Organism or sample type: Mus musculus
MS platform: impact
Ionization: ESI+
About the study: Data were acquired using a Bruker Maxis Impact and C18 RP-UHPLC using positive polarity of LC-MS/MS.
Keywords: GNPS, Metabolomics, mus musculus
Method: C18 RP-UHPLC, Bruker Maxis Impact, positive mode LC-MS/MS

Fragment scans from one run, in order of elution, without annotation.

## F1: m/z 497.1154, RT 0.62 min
Peak m/z	Height
136.0604	100
437.1507	20
348.0711	16
293.0979	13
177.0289	10
261.1261	10
137.0619	8
231.0435	7
428.0401	7
306.0764	6
184.0973	5
130.0483	5
439.1527	4
142.0831	4
84.0451	4
349.0754	4
130.0305	4
209.0054	3
335.0914	3
438.1502	3
292.0947	3
336.0873	3

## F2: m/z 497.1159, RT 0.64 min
Peak m/z	Height
136.0612	100
437.1530	21
348.0666	17
177.0314	15
428.0374	14
293.0966	11
130.0475	9
261.1247	7
231.0437	7
142.0859	5
159.0582	5
84.0442	5
137.0630	5
334.1210	4
175.0518	4
184.0974	4
335.0856	4
259.1086	4
438.1572	4
232.0460	4
429.0439	3
209.0037	3

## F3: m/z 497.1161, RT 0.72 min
Peak m/z	Height
136.0610	100
437.1514	17
177.0326	17
348.0720	15
293.0992	11
130.0488	9
428.0368	8
231.0434	8
137.0629	7
261.1256	7
184.0964	5
142.0858	4
159.0594	4
259.1096	4
335.0841	3
292.0898	3
334.1246	3
175.0541	3
131.0458	3
438.1548	3
439.1537	3
84.0452	2

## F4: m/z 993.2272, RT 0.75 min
Peak m/z	Height
566.1951	100
993.2244	41
464.1272	33
567.1980	25
437.1532	24
646.1625	21
568.1949	15
348.0719	13
306.0753	12
250.0928	9
465.1282	9
419.1064	8
177.0325	8
517.1207	7
647.1633	7
548.1857	7
864.1799	6
438.1541	6
159.0592	5
503.1615	5
335.0823	5
466.1216	5

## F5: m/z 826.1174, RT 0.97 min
Peak m/z	Height
622.0287	100
188.0705	23
205.0962	15
623.0305	14
206.0984	3
624.0313	2
189.0732	2
227.0792	2
540.0090	2
146.0604	1

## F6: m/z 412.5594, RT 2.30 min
Peak m/z	Height
136.0613	100
397.0243	16
162.0418	14
137.0629	10
335.0684	9
359.0637	9
281.1002	8
136.9307	5
317.0503	4
379.0108	4
190.9619	4
373.0844	4
348.0668	4

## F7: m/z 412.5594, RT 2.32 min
Peak m/z	Height
136.0604	100
397.0266	10
137.0629	9
154.9413	7
136.9296	6
335.0652	6
359.0623	6
190.9618	5
172.9526	5
397.0835	5
367.0464	5
162.0420	4
317.0588	4
299.0484	3
97.0301	3
214.9552	3

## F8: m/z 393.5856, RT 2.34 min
Peak m/z	Height
136.0614	100
243.0880	16
341.1242	12
359.1366	10
137.0635	9
178.0719	7
232.0828	6
214.0724	5
210.1014	4
342.1254	4
172.0851	3
216.0737	3
229.0833	3
216.0267	3
159.0927	3
119.0365	3
323.1134	2
297.0986	2
98.9846	2
348.0713	2
254.1281	2
360.1390	2

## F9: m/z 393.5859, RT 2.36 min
Peak m/z	Height
136.0612	100
243.0879	15
341.1233	14
359.1361	9
178.0727	5
137.0655	5
232.0812	5
216.0760	4
172.0867	4
214.0752	3
334.0944	3
198.0659	3
244.0866	3
323.1158	2
348.0705	2
214.0984	2
198.1027	2
210.1048	2
224.1194	2
147.0890	2
254.1269	2
175.0856	2

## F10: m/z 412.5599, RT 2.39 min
Peak m/z	Height
136.0611	100
335.0666	15
397.0224	14
137.0629	9
359.0660	7
172.9531	7
379.0107	7
317.0548	5
411.0367	5
154.9429	5
136.9315	5
341.0581	3
119.0342	3
110.0688	3
70.0723	3
299.0427	2
84.0454	2

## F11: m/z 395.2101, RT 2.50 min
Peak m/z	Height
136.0609	100
243.0835	23
341.1246	11
359.1365	8
178.0685	8
216.0795	7
137.0589	6
244.0897	6
129.1010	6
224.1203	5
214.0941	5

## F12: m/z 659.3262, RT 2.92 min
Peak m/z	Height
230.1132	100
459.1839	13
213.0870	12
231.1163	11
388.1467	10
259.1040	9
136.0753	8
398.2022	7
129.1020	7
133.0608	6
70.0663	5
169.0965	5
199.0707	5
462.2729	4
256.0927	4
630.3651	3
274.1029	3
141.1002	3
301.1511	3
330.1390	3
441.2120	3
343.1234	2

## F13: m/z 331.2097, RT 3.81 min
Peak m/z	Height
331.2093	100
109.1008	19
329.1901	15
110.1053	4
85.0300	4

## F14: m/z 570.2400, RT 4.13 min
Peak m/z	Height
570.2400	100
552.2319	12
129.1014	10
120.0792	9
184.0714	7
500.2487	6
86.0958	5
518.2561	5
136.0685	5

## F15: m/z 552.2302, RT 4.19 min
Peak m/z	Height
552.2286	100
534.2180	7
524.2383	3
535.2202	3

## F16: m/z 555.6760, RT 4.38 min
Peak m/z	Height
536.2348	100
537.2398	34
518.2245	26
500.2166	19
133.0864	13
484.2498	10
506.2305	9
148.0025	8
519.2264	8
524.2426	7
538.2332	7
337.2500	6
503.2574	6
177.1148	6
520.2656	6
520.2327	6

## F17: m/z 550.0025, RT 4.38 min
Peak m/z	Height
536.2354	100
518.2277	38
500.2102	19
537.2495	18
133.0853	17
89.0624	11
501.2156	10
102.0667	8
184.0753	8

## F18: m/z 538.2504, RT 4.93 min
Peak m/z	Height
538.2515	100
520.2386	14
502.2268	7
503.2331	5
521.2463	5

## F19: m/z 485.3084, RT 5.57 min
Peak m/z	Height
485.3073	100
483.2896	10
123.0570	5
482.2793	4

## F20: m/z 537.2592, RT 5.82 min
Peak m/z	Height
123.0547	100
119.0851	88
135.0800	52
120.0883	10
124.0598	8
136.0821	6
129.0531	6
415.2096	4
281.1325	4
111.0429	3
107.0857	3
147.0628	3
437.1942	3
91.0536	2

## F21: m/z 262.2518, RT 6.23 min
Peak m/z	Height
262.2519	100
107.0717	13
120.0795	8
121.0885	4
108.0782	3

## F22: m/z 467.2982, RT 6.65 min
Peak m/z	Height
467.2977	100
465.2939	9
313.2786	6

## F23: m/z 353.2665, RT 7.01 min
Peak m/z	Height
310.3098	100
351.3372	75
333.3251	28
334.3290	8
311.3144	7
282.3131	7
283.1414	4
292.2954	4
227.0804	3
266.2767	3
95.0870	3

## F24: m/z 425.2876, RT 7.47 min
Peak m/z	Height
425.2898	100
339.2193	16
357.2286	14
423.3029	7
321.2159	6
331.2179	6
95.0860	6
355.2101	5
373.2325	5

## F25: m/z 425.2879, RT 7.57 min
Peak m/z	Height
425.2856	100
355.2134	5
339.2148	4
123.1136	3
365.1925	3
331.2137	3
311.2950	3
423.2849	3
281.1396	2
313.2799	2
221.0351	2
295.1929	2
184.0493	2
357.2357	2
422.2830	2

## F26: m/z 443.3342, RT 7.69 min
Peak m/z	Height
443.3337	100
355.2141	12

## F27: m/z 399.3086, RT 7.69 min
Peak m/z	Height
399.3098	100
355.2144	17
343.2235	6
337.2014	5
338.2159	4
311.2935	4
352.3543	3

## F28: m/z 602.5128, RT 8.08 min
Peak m/z	Height
321.2401	100
304.2620	92
323.2549	23
322.2446	23
305.2639	17
337.2063	13
317.1967	8
265.2563	5
283.2595	4
191.1781	4
299.1928	4
338.2047	4
319.1987	4

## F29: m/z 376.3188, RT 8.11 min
Peak m/z	Height
376.3194	100
337.2057	15

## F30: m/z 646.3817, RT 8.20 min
Peak m/z	Height
217.1217	100
325.2162	90
261.1477	49
161.0590	21
326.2195	20
218.1256	16
262.1526	9
175.1108	8
367.2258	6
177.0914	5
205.0851	4
391.2272	3
327.2237	2
162.0631	2
269.1537	2
368.2331	2
255.1391	1
263.1539	1
219.1280	1

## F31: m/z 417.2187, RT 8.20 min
Peak m/z	Height
325.2160	100
326.2181	22
171.1362	6
98.9749	4
327.2229	3
309.1840	3
175.1102	2
134.9963	2
381.1761	2
111.0787	2

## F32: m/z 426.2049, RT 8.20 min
Peak m/z	Height
325.2166	100
326.2200	22
338.0966	9
340.0964	7
358.0692	3
339.0946	3
327.2238	3
284.0310	3
341.0865	3
398.0982	2
400.0970	2
397.1368	2
313.0727	2
344.0331	2
395.1673	2
353.1047	2
295.1656	2
393.1543	1

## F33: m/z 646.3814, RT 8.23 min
Peak m/z	Height
325.2149	100
217.1217	73
261.1481	61
161.0587	31
326.2192	19
218.1245	12
262.1523	8
175.1107	8
162.0614	6
367.2300	6
177.0917	6
205.0856	4
327.2197	3
391.2238	3
269.1538	2

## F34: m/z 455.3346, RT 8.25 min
Peak m/z	Height
455.3354	100
453.3188	17

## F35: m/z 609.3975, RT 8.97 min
Peak m/z	Height
609.3974	100
607.4180	15
606.4042	6

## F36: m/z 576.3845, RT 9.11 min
Peak m/z	Height
576.3867	100
537.3112	9
573.4285	5
574.4450	4
403.2024	4
574.4832	3
538.3144	3

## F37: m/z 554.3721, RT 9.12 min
Peak m/z	Height
554.3720	100
551.6315	29
551.3268	9
552.6359	7
552.3328	6
550.6262	5
551.4011	4
551.4672	2
144.0764	2
525.2806	2

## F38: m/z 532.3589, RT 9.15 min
Peak m/z	Height
532.3586	100
530.3937	4
530.4507	3
529.4020	3
133.0851	2
365.0998	2

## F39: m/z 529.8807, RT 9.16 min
Peak m/z	Height
527.1558	100
528.1535	62
527.4036	48
493.3311	44

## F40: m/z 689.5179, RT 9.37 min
Peak m/z	Height
689.5183	100
689.2170	3

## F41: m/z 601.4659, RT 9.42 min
Peak m/z	Height
601.4669	100
599.4058	5
598.5208	5
599.4797	4

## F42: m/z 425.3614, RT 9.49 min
Peak m/z	Height
425.3593	100
189.0073	3

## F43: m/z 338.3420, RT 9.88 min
Peak m/z	Height
135.1154	100
114.0894	79
338.3385	65
111.0781	63
121.1003	52
97.0644	50
95.0858	48
102.0919	47
163.1458	45
125.0968	40
83.0842	39
100.0762	35
149.1290	34
69.0711	33
128.1055	32

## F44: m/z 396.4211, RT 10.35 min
Peak m/z	Height
396.4207	100
172.1702	11
284.2991	4
